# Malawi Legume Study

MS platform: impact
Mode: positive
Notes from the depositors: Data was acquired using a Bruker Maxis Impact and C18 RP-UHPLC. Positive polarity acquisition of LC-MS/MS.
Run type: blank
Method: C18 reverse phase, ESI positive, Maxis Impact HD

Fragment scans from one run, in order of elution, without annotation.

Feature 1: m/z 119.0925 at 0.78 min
(96.9963 42)
(100.1127 58)
(114.9948 33)
(119.0931 100)

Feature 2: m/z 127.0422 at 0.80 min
(84.9610 36)
(85.0269 2)
(98.9994 2)
(102.9714 6)
(108.0441 2)
(109.0226 3)
(113.0302 2)
(116.9659 2)
(127.0384 100)

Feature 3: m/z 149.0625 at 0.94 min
(105.0320 20)
(128.0193 5)
(130.0639 4)
(130.0891 4)
(131.9993 10)
(138.9934 4)
(139.0131 5)
(149.0596 100)

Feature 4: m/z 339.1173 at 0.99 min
(190.0412 2)
(206.0140 2)
(218.0356 2)
(235.9639 2)
(258.0583 2)
(288.9441 2)
(291.1073 3)
(334.9750 3)
(337.0458 5)
(337.1039 100)

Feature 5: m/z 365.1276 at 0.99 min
(83.8784 94)
(99.1181 77)
(133.0848 55)
(152.9979 58)
(161.0141 84)
(228.8823 68)
(235.8747 77)
(237.9971 97)
(256.0569 87)
(279.0047 90)
(305.9019 100)
(320.8842 61)
(321.8865 71)
(330.9362 61)
(331.9129 58)
(346.8879 77)
(357.2309 77)

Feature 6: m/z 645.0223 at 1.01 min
(194.9699 26)
(203.0490 35)
(244.9953 34)
(292.8306 29)
(296.0586 26)
(327.1956 26)
(349.9763 31)
(352.0063 57)
(383.1391 27)
(398.0813 43)
(417.3845 34)
(470.8174 39)
(494.2390 40)
(500.3678 36)
(518.3940 48)
(549.0771 32)
(567.4630 38)
(645.0181 100)

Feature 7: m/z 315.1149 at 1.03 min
(82.0816 2)
(105.0322 11)
(149.0588 100)
(150.0648 15)
(196.0355 3)
(204.0555 2)
(214.9157 2)
(232.9367 3)
(265.0258 2)
(292.9053 2)
(295.2281 2)

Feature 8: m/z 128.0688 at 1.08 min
(86.9622 20)
(87.0546 27)
(96.0165 28)
(128.0695 100)

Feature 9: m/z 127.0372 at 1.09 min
(84.9589 26)
(85.0474 7)
(88.9848 4)
(102.9732 3)
(127.0393 100)

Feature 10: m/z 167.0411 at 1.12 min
(84.9599 100)
(102.9714 9)
(124.0871 26)
(125.0822 7)
(125.9864 27)
(126.0656 6)
(135.0562 15)
(138.9520 6)
(143.9949 14)
(151.0094 20)
(152.0698 6)
(154.9964 8)
(162.0077 12)
(165.0310 8)
(167.0449 8)

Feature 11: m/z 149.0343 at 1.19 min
(88.0137 42)
(105.0376 100)
(122.0200 35)
(125.0062 53)

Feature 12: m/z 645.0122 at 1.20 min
(324.0730 89)
(335.1787 33)
(356.9740 33)
(372.2385 37)
(458.9897 32)
(473.3966 47)
(477.5420 32)
(485.0727 100)
(490.8212 30)
(538.0114 40)
(539.0176 63)
(570.9667 28)
(589.6320 47)
(593.5601 54)
(597.3885 40)
(636.1523 30)
(642.1045 35)
